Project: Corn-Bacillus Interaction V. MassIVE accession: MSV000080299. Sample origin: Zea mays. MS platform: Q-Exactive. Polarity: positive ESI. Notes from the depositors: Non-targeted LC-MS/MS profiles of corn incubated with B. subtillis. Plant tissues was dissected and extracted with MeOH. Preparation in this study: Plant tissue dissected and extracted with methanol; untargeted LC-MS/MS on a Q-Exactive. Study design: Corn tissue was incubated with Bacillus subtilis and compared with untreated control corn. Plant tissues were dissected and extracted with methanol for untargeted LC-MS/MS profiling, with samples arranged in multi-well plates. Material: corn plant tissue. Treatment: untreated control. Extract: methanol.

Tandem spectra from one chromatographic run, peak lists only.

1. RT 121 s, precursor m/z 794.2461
[85.0285,413],
[153.0545,438],
[166.0500,2012],
[181.0370,1000],
[194.0449,1978],
[196.0605,6191],
[197.0638,637],
[212.0554,1174],
[224.0555,10000],
[225.0592,1334],
[242.0659,5293],
[243.0691,614]

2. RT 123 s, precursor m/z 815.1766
[84.9598,5273],
[185.0420,6523],
[254.0340,6978],
[258.0290,4829],
[270.0286,6841],
[272.0482,5557],
[280.0117,5396],
[282.0284,6309],
[294.0279,7759],
[300.0380,10000],
[310.0225,5166],
[312.0388,9092],
[324.0405,5669],
[515.0624,9272]

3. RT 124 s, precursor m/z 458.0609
[84.9606,1560],
[98.9753,2135],
[226.0392,1307],
[237.0280,1281],
[254.0334,9746],
[270.0280,6006],
[272.0437,9253],
[282.0331,1315],
[288.0381,2039],
[292.0122,1627],
[294.0278,10000],
[295.0303,1353],
[310.0224,1322],
[312.0384,7271]

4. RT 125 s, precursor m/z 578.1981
[130.0670,462],
[140.0726,830],
[150.0573,474],
[157.0785,2681],
[203.0641,695],
[203.0848,10000],
[204.0883,1236],
[214.0747,681],
[325.1243,1111],
[342.1447,2666],
[343.1482,555],
[578.1985,470]

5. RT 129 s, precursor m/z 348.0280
[151.9794,1644],
[181.9899,4224],
[209.9849,10000],
[210.9876,1240],
[212.0010,1846],
[212.9851,1251],
[221.9851,2240],
[225.9799,981],
[237.9797,2502],
[239.9959,4441],
[255.9901,4824],
[265.9743,3481],
[307.0005,2196],
[325.0115,1255]

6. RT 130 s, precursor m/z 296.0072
[84.9599,10000],
[102.9703,2262],
[120.9810,850],
[200.0298,1747],
[232.9279,664],
[240.0178,456],
[246.0354,516],
[256.0196,4512],
[274.0298,1002],
[277.9970,1068],
[296.0073,2705]

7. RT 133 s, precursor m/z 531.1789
[95.0111,244],
[113.0219,229],
[167.0719,193],
[185.0448,974],
[201.0390,239],
[202.0625,320],
[229.0955,167],
[257.0442,2496],
[267.7344,160],
[285.0443,963],
[351.1101,223],
[430.2286,233],
[500.8826,168],
[531.1799,10000]

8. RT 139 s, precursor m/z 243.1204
[81.0707,400],
[102.0920,297],
[105.0343,424],
[123.1179,317],
[172.1342,303],
[179.0034,340],
[196.0624,307],
[197.0119,3843],
[197.1173,314],
[215.0259,1212],
[220.9078,333],
[220.9957,807],
[224.0578,304],
[243.1203,10000]

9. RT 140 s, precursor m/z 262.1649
[84.9599,10000],
[90.9768,3049],
[102.9714,1805],
[105.0347,688],
[120.9815,626],
[140.8974,412],
[161.0982,435],
[166.0510,594],
[187.0773,466],
[221.1273,2688],
[241.0039,455]

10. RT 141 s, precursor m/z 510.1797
[93.0346,990],
[106.0424,922],
[121.0649,1503],
[125.0609,426],
[149.0598,3557],
[153.0927,1218],
[177.0548,2666],
[181.0860,2502],
[193.0344,803],
[209.0810,10000],
[210.0874,1354],
[447.3555,437]

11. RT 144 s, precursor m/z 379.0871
[83.0105,2092],
[95.0104,4802],
[96.0183,4951],
[97.0261,5459],
[113.0209,6133],
[125.0209,3389],
[127.0367,3359],
[128.0447,1852],
[139.0383,1340],
[141.0521,5259],
[157.0473,4275],
[169.0471,10000],
[216.0302,1113],
[379.0883,2053]

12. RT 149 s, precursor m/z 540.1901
[93.0343,646],
[106.0422,648],
[121.0656,1047],
[125.0610,603],
[126.8632,403],
[149.0602,4453],
[153.0925,884],
[177.0553,3350],
[181.0860,3140],
[209.0809,10000],
[210.0868,1451],
[373.8670,446]

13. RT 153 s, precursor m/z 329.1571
[123.0418,5688],
[124.0883,3032],
[137.0590,2908],
[165.0539,1023],
[165.1156,1337],
[181.0859,3765],
[183.0654,2720],
[197.0803,1794],
[197.1171,1181],
[207.1269,2693],
[240.0211,985],
[255.1242,6729],
[265.9968,1464],
[329.1576,10000]

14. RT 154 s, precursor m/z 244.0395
[179.9969,2114],
[197.0152,1008],
[198.0073,10000],
[199.0121,509],
[216.0182,1333]

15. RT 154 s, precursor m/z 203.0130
[84.9598,1681],
[118.0233,838],
[118.0878,579],
[127.0285,1904],
[132.0214,427],
[139.9823,2817],
[141.0258,5220],
[150.0313,10000],
[159.0366,768],
[162.0076,1166],
[198.0074,749]

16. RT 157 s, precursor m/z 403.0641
[127.0400,593],
[145.0294,915],
[177.0434,571],
[177.0572,3076],
[199.0390,1083],
[209.0060,4314],
[217.0504,3259],
[218.0551,654],
[227.0164,10000],
[228.0229,979],
[232.9315,2032],
[250.9427,826],
[309.1071,507]

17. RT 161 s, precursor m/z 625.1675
[85.0294,908],
[205.0471,3384],
[317.0319,526],
[317.0653,10000],
[318.0686,1704]

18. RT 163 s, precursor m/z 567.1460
[110.0609,455],
[122.0609,454],
[127.0405,405],
[138.0550,3418],
[166.0500,10000],
[167.0555,1144],
[194.0452,2837]

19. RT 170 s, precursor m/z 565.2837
[166.0524,797],
[331.2085,4016],
[332.2184,877],
[403.2301,10000],
[404.2339,2544],
[565.2824,3262]

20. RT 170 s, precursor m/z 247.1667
[124.0870,2644],
[178.1202,2109],
[179.1238,632],
[205.1313,10000],
[206.1347,3193]

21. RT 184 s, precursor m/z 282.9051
[83.0860,452],
[93.0704,563],
[95.0863,545],
[105.0341,711],
[121.0659,2275],
[121.1026,563],
[123.1179,826],
[147.0440,10000],
[190.1264,688],
[197.0149,2472],
[202.1098,693],
[215.0258,1991],
[223.1147,1820],
[250.9430,772]

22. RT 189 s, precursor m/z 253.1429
[84.9599,4143],
[123.0557,599],
[140.0682,2107],
[158.9283,3489],
[176.9385,4312],
[186.9250,892],
[194.9514,1168],
[204.9334,4475],
[211.0310,895],
[214.9210,1038],
[222.9444,2281],
[232.9285,10000],
[250.9386,5981]

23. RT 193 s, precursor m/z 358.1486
[80.9487,468],
[89.0605,479],
[90.9777,610],
[105.9483,450],
[106.0662,1051],
[204.9370,746],
[206.9313,1037],
[211.0436,512],
[211.0613,2179],
[224.9431,1838],
[255.0838,4304],
[311.1457,10000],
[312.1548,2593],
[336.8901,788]

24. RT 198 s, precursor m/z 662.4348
[99.0812,551],
[115.0768,739],
[117.0912,10000],
[175.1331,3979],
[233.1751,2045],
[447.3558,606],
[483.3541,1382]

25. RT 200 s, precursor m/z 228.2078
[84.9603,2403],
[109.1023,5177],
[121.1023,2252],
[128.9522,4858],
[137.0972,2295],
[146.9630,2817],
[149.1349,1979],
[156.1400,2353],
[163.9406,10000],
[170.0838,7088],
[177.1295,2791],
[181.9534,5971],
[186.9596,4689],
[195.1407,7476]

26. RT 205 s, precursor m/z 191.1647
[105.0711,2507],
[105.9631,7031],
[107.9599,4473],
[116.9662,4683],
[128.0194,8735],
[129.0216,1411],
[133.0650,7803],
[139.9825,6978],
[146.0317,1830],
[149.9551,1442],
[161.0618,2200],
[165.0637,6934],
[167.9648,1442],
[167.9771,10000]

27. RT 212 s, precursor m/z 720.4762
[115.0763,1129],
[117.0912,10000],
[175.1332,4148],
[176.1385,402],
[233.1749,2147],
[291.2205,421],
[447.3517,624],
[541.4074,464]

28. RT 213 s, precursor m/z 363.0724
[80.9489,450],
[90.9775,1271],
[117.0340,523],
[123.0091,2539],
[141.0199,2473],
[145.0286,3408],
[149.0255,2524],
[169.0132,8872],
[170.0188,612],
[177.0549,10000],
[178.0601,852],
[202.1096,532],
[232.9308,570],
[282.9062,463]

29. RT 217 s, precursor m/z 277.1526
[80.9491,3448],
[90.9776,458],
[99.0818,964],
[141.0934,1728],
[149.0253,530],
[201.1155,848],
[212.9487,443],
[213.9264,989],
[250.1178,750],
[250.1463,10000],
[251.1455,1566]

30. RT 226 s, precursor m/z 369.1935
[124.0871,10000],
[147.0456,549],
[232.9319,512],
[259.1262,514],
[269.1098,1791],
[333.1786,649],
[351.1897,2098],
[369.1930,3640]

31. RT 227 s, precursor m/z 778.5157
[86.0970,1278],
[117.0910,3481],
[175.1354,2173],
[184.0734,10000]

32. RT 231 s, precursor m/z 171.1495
[83.0868,823],
[88.9539,2588],
[89.0722,5981],
[99.0047,946],
[106.9648,690],
[122.0211,5229],
[130.9684,923],
[132.0057,1940],
[148.9796,1893],
[149.9430,703],
[150.0167,10000],
[171.1522,7959]

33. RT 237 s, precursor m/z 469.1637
[90.9774,525],
[105.0713,2869],
[106.0742,680],
[121.0657,1417],
[245.8964,594],
[294.7510,554],
[469.1623,10000]

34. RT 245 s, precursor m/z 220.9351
[90.9767,10000],
[91.0551,1180],
[111.9694,430],
[119.0492,4351],
[135.0458,1075],
[157.9754,783],
[163.0389,2815],
[163.0776,1220],
[178.1227,4243]

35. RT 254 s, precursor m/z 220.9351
[90.9767,10000],
[91.0551,980],
[119.0493,4011],
[135.0455,828],
[163.0389,1993],
[163.0780,1192],
[178.1228,4116],
[199.9991,417]

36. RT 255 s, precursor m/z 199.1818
[88.9687,2515],
[100.0758,4553],
[125.0027,1835],
[125.9625,1140],
[128.9508,10000],
[131.9744,3418],
[135.9453,3503],
[146.9613,6875],
[149.9852,1829],
[153.9560,3076],
[158.9614,3162],
[159.9711,1101],
[176.9746,1266],
[199.1808,5762]

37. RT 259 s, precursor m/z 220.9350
[90.9767,10000],
[91.0544,1711],
[111.9694,847],
[119.0492,4167],
[135.0455,1214],
[157.9755,486],
[163.0390,2825],
[163.0778,1909],
[178.1226,4551],
[180.0676,479]

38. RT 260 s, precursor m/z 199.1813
[88.9685,1876],
[100.0757,4136],
[109.0536,1096],
[125.0039,1532],
[128.9508,10000],
[131.9759,2322],
[135.9454,3359],
[141.0755,1112],
[146.9615,6704],
[149.9868,1571],
[153.9564,2291],
[158.9616,3152],
[176.9745,1649],
[199.1805,4890]

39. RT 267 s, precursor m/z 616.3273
[81.0709,704],
[95.0865,800],
[117.0924,723],
[170.1000,1979],
[231.0470,950],
[256.1365,2812],
[272.1188,1538],
[277.2208,832],
[358.1572,1080],
[366.2456,969],
[469.2730,10000],
[470.2765,3130],
[471.2814,641],
[541.3042,795]

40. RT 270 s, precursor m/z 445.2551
[105.0699,2971],
[133.0648,10000],
[161.1350,441],
[188.1434,6758],
[189.1467,981],
[368.2067,582]

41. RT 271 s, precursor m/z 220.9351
[90.9767,10000],
[91.0552,955],
[119.0491,3220],
[135.0456,1149],
[139.9645,410],
[163.0390,2073],
[163.0774,1221],
[176.1452,423],
[178.1226,3262]

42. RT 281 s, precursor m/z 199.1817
[88.9686,2771],
[100.0757,4829],
[125.0027,2115],
[125.9622,1322],
[128.9508,10000],
[131.9760,2761],
[135.9453,3914],
[140.0720,1271],
[141.0755,1769],
[146.9615,7026],
[149.9869,1646],
[153.9560,2404],
[158.9614,4045],
[199.1806,7012]

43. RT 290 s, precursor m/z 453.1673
[453.1673,10000]

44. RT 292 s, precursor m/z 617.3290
[81.0709,792],
[95.0866,724],
[129.0717,660],
[143.0860,1078],
[155.0876,817],
[157.1035,3315],
[158.1086,1238],
[211.1382,594],
[240.1748,10000],
[241.1785,2236],
[283.0186,7197],
[300.2009,975],
[337.2798,1654]

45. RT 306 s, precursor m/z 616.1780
[162.0778,338],
[261.0383,227],
[300.2935,193],
[498.1509,1246],
[499.1631,304],
[540.5248,196],
[557.1627,4829],
[558.1656,2118],
[559.1802,314],
[616.1769,10000]

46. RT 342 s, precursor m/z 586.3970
[189.1272,549],
[217.1227,1520],
[235.1331,5215],
[236.1363,807],
[242.1025,508],
[245.1172,700],
[263.1276,3918],
[264.1307,724],
[280.1537,940],
[281.1378,10000],
[282.1413,1981],
[337.2006,1735],
[338.2034,552],
[421.2569,933]

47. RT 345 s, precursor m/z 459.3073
[107.0863,156],
[119.0857,3433],
[120.0903,327],
[135.0825,784],
[403.2113,166],
[459.3083,10000]

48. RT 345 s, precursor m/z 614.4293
[89.0607,2355],
[182.0842,4653],
[210.0794,2119],
[211.0631,2037],
[228.0907,3091],
[237.0762,5923],
[238.1477,2859],
[255.0906,4919],
[266.1390,2703],
[284.1496,2673],
[311.1547,2216],
[442.2893,2119],
[554.4062,10000],
[555.4075,3877]

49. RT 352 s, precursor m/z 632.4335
[107.0867,421],
[165.0932,482],
[193.0890,1213],
[211.0967,10000],
[212.1001,1256],
[248.1326,782],
[266.1384,1443],
[271.1178,1098],
[293.1719,1479],
[315.1716,1028],
[333.1867,592],
[357.0735,452]

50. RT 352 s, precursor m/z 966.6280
[163.0392,556],
[203.1068,1371],
[219.1018,1166],
[219.1747,791],
[259.1440,491],
[259.1693,10000],
[260.1727,2227]

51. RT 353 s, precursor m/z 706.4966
[327.0778,1199],
[383.1410,3057],
[384.1443,666],
[439.2034,5684],
[440.2068,1373],
[495.2661,10000],
[496.2692,2744],
[551.3286,4639],
[552.3320,1422],
[577.5174,984],
[607.3914,4158],
[608.3948,1514],
[663.4540,2727],
[664.4573,1062]

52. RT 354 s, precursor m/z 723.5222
[102.0675,1379],
[117.0910,1416],
[249.1604,1306],
[277.1546,4651],
[288.1948,1775],
[295.1646,1863],
[315.2061,1772],
[337.1750,1085],
[343.2016,3547],
[361.2123,10000],
[362.2157,4133],
[379.2233,2427],
[491.3469,1285],
[663.4987,1616]

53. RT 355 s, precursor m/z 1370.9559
[327.0776,594],
[383.1410,1987],
[439.2031,5054],
[440.2065,1738],
[495.2657,10000],
[496.2690,3789],
[551.3283,4976],
[552.3318,1981],
[607.3911,5176],
[608.3945,2412],
[663.4539,7720],
[664.4573,4033],
[665.4609,757],
[708.5121,533]

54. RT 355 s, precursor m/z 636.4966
[205.1345,439],
[205.1702,1409],
[219.1495,627],
[244.1697,768],
[251.1390,1233],
[262.1798,1533],
[271.1808,560],
[289.1906,4673],
[290.2012,760],
[317.1859,5156],
[318.1889,1108],
[335.1964,10000],
[336.1995,2346],
[577.4579,836]

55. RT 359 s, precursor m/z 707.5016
[327.0779,1044],
[383.1406,2676],
[439.2029,5078],
[440.2064,1357],
[495.2657,10000],
[496.2688,3186],
[551.3282,5327],
[552.3317,2018],
[577.5162,1479],
[578.5214,1235],
[607.3907,5586],
[608.3946,2284],
[663.4536,4294],
[664.4573,1902]

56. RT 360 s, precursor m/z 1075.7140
[117.0923,401],
[413.2665,3335],
[414.2745,582],
[685.4373,10000],
[686.4395,5098]

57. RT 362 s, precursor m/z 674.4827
[175.0780,1109],
[193.0859,3955],
[195.1016,3254],
[211.0970,654],
[221.0810,5386],
[222.0881,753],
[239.0914,10000],
[240.0948,1598],
[257.1019,7202],
[258.1048,1073],
[263.0911,782],
[313.1642,2888],
[369.2271,1104],
[447.3471,649]

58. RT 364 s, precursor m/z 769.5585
[195.0031,1019],
[242.1539,2062],
[243.1374,856],
[260.1645,2549],
[270.1486,2177],
[288.1590,3911],
[306.1694,2942],
[316.1541,2051],
[334.1647,10000],
[335.1680,2090],
[352.1758,7183],
[353.1793,1522],
[408.2384,3052],
[409.2408,864]

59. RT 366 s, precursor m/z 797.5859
[80.0554,4033],
[89.0599,4214],
[102.0687,5347],
[117.0924,6191],
[124.0807,4744],
[146.0958,5620],
[184.0733,8892],
[262.2525,5742],
[288.1642,3813],
[334.1644,8013],
[344.1550,3672],
[352.1756,10000],
[353.1841,3342],
[408.1732,3586]

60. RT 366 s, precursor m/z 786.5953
[86.0965,1127],
[117.0911,410],
[125.0013,588],
[184.0734,10000],
[185.0769,1030]

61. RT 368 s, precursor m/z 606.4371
[189.1276,2373],
[190.1256,1871],
[217.1225,4753],
[233.1322,1761],
[235.1330,3228],
[258.1487,7803],
[259.1524,1549],
[276.1591,10000],
[277.1630,1815],
[322.1647,4797],
[336.1807,3044],
[434.2899,5815],
[435.2921,1826],
[606.4373,3965]

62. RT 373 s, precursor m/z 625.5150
[85.1020,1910],
[117.0919,989],
[163.1136,979],
[190.1255,2590],
[192.1385,3215],
[193.1444,870],
[194.0836,2866],
[212.0921,3154],
[264.1232,10000],
[265.1310,2905],
[282.1328,7505],
[283.1414,2400],
[324.2191,1532],
[338.1988,1858]

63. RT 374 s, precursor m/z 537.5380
[281.2949,2954],
[282.2493,489],
[282.2835,10000],
[283.2819,2256],
[299.3054,2012],
[300.3146,403],
[537.5373,468]

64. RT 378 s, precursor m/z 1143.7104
[163.1131,1472],
[183.8802,427],
[203.1459,872],
[205.1256,569],
[219.1744,10000],
[220.1809,2273],
[407.0694,477],
[603.3115,439],
[716.1200,424],
[737.4515,526],
[945.2093,461],
[1143.7065,5557]

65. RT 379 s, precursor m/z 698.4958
[91.0544,423],
[102.0675,578],
[117.0912,496],
[119.0856,10000],
[120.0890,1368],
[146.0941,497],
[262.2530,2277],
[263.2562,2469],
[264.2606,468],
[517.4813,457]

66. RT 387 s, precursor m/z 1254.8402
[163.0412,1503],
[163.1142,566],
[203.1065,1493],
[217.1609,427],
[219.1019,3223],
[219.1746,2262],
[259.1442,432],
[259.1691,10000],
[260.1768,1443]

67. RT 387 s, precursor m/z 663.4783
[102.0677,559],
[117.0908,416],
[145.0284,2610],
[177.0547,10000],
[178.0580,1298],
[327.0775,730],
[383.1404,1010],
[439.2036,1381],
[495.2660,1271],
[496.2681,435],
[551.3260,1009],
[552.3429,692],
[607.3940,458]

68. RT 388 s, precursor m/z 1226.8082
[203.1066,1398],
[219.1745,806],
[259.1436,530],
[259.1690,10000],
[260.1724,1632]

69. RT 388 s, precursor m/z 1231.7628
[219.1745,10000],
[220.1805,996],
[259.1732,1925],
[260.1755,1133],
[301.1817,2061],
[369.2101,2483],
[427.2510,936],
[703.4284,734],
[719.4092,770],
[994.6335,1707],
[1157.6885,786],
[1198.7859,2578],
[1199.7692,4055],
[1231.7733,1952]

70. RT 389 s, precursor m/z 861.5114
[87.0450,726],
[89.0607,1693],
[102.0685,1484],
[117.0924,2056],
[124.0822,1533],
[145.0304,1593],
[146.0956,1417],
[177.0548,5483],
[251.0910,4561],
[273.0730,3657],
[667.4656,1710],
[668.4746,632],
[755.4717,1560],
[861.5122,10000]

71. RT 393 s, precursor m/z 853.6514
[89.0606,1501],
[117.0924,1992],
[260.1686,1534],
[270.1542,1685],
[288.1599,3291],
[298.1484,1647],
[306.1745,2632],
[316.1598,2698],
[334.1644,10000],
[335.1750,2333],
[352.1768,9175],
[353.1857,2452],
[408.1717,1958],
[464.3036,1514]

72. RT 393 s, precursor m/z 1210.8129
[203.1070,1458],
[219.1747,1030],
[259.1436,538],
[259.1692,10000],
[260.1725,1516]

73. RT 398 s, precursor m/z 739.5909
[216.1384,1362],
[234.1488,1074],
[244.1332,2059],
[262.1437,1170],
[272.1281,563],
[280.1537,803],
[290.1382,1698],
[306.2780,444],
[308.1486,10000],
[309.1520,2068],
[326.1591,792],
[599.5046,445]

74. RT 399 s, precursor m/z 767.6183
[89.0606,797],
[102.0676,1128],
[117.0909,1549],
[124.0809,969],
[146.0955,755],
[190.1228,808],
[195.0028,5181],
[244.1330,1652],
[262.1435,961],
[280.1584,760],
[290.1389,1199],
[308.1485,10000],
[309.1521,2668],
[326.1618,906]

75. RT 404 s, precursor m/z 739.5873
[216.1384,1075],
[218.1539,746],
[234.1487,1194],
[244.1332,1248],
[262.1436,1877],
[272.1277,564],
[280.1543,1240],
[290.1381,1464],
[306.2783,552],
[308.1486,10000],
[309.1519,1931],
[326.1595,795],
[575.4294,722],
[599.5021,463]

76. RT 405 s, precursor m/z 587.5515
[145.0300,153],
[149.0101,138],
[177.0566,190],
[225.8006,147],
[587.5496,10000]

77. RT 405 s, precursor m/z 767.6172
[87.0449,1167],
[89.0606,1360],
[95.0865,1189],
[102.0676,1906],
[117.0923,1760],
[124.0822,1384],
[146.0952,1433],
[168.1092,1098],
[195.0029,10000],
[251.0914,3552],
[262.1479,1184],
[262.2523,3706],
[308.1487,9453],
[309.1517,2585]

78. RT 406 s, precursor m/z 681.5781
[102.0686,1469],
[117.0923,2015],
[124.0807,2120],
[163.1143,1492],
[190.1248,2764],
[192.1411,4700],
[193.1441,1403],
[225.0795,1486],
[236.1316,1840],
[264.1230,10000],
[265.1265,2462],
[282.1330,9712],
[283.1409,1880],
[447.3555,1226]

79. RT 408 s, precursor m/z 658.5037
[89.0605,110],
[146.0957,132],
[153.0934,143],
[181.0888,168],
[209.0817,204],
[227.0919,1016],
[228.0965,115],
[322.1264,250],
[416.2496,174],
[434.2518,859],
[435.2556,263],
[546.3766,2092],
[547.3795,762],
[658.5022,10000]

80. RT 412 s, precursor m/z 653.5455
[190.1231,3569],
[192.1389,4504],
[264.1230,9058],
[282.1333,10000],
[282.2834,2815],
[383.1425,3684],
[439.2045,4326],
[440.2091,4033],
[495.2663,5771],
[496.2687,6216],
[551.3287,3613],
[552.3320,5566],
[608.3939,4197],
[636.6420,3071]

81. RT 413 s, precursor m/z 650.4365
[190.1217,1249],
[234.1163,842],
[262.1073,3853],
[280.1225,1214],
[327.0781,2096],
[383.1408,3689],
[384.1506,870],
[439.2036,5400],
[495.2663,10000],
[496.2688,2478],
[551.3287,7246],
[552.3348,2025],
[607.3918,5303],
[608.3958,1691]

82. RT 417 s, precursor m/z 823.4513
[80.0553,942],
[87.0449,757],
[89.0606,809],
[102.0688,1083],
[117.0923,1187],
[124.0805,1512],
[156.9640,2147],
[262.2533,2537],
[325.2111,2893],
[453.2387,1455],
[475.2194,2805],
[755.4602,10000],
[756.4624,4036],
[757.4726,1833]

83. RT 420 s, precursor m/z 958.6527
[81.0705,1034],
[95.0862,1923],
[296.1683,1537],
[314.1804,2400],
[324.1620,1109],
[337.2735,5430],
[339.2957,3459],
[388.1798,1172],
[601.5319,2034],
[755.4636,3870],
[756.4679,1031],
[791.5253,4946],
[792.5347,2236],
[958.6611,10000]

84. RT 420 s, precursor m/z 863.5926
[80.0552,966],
[89.0608,1862],
[102.0687,2070],
[117.0923,2612],
[124.0820,2922],
[133.0876,1851],
[219.1044,2334],
[247.1006,2598],
[265.1103,1875],
[275.0955,2312],
[293.1062,2507],
[311.1111,3997],
[447.3502,1515],
[863.5865,10000]
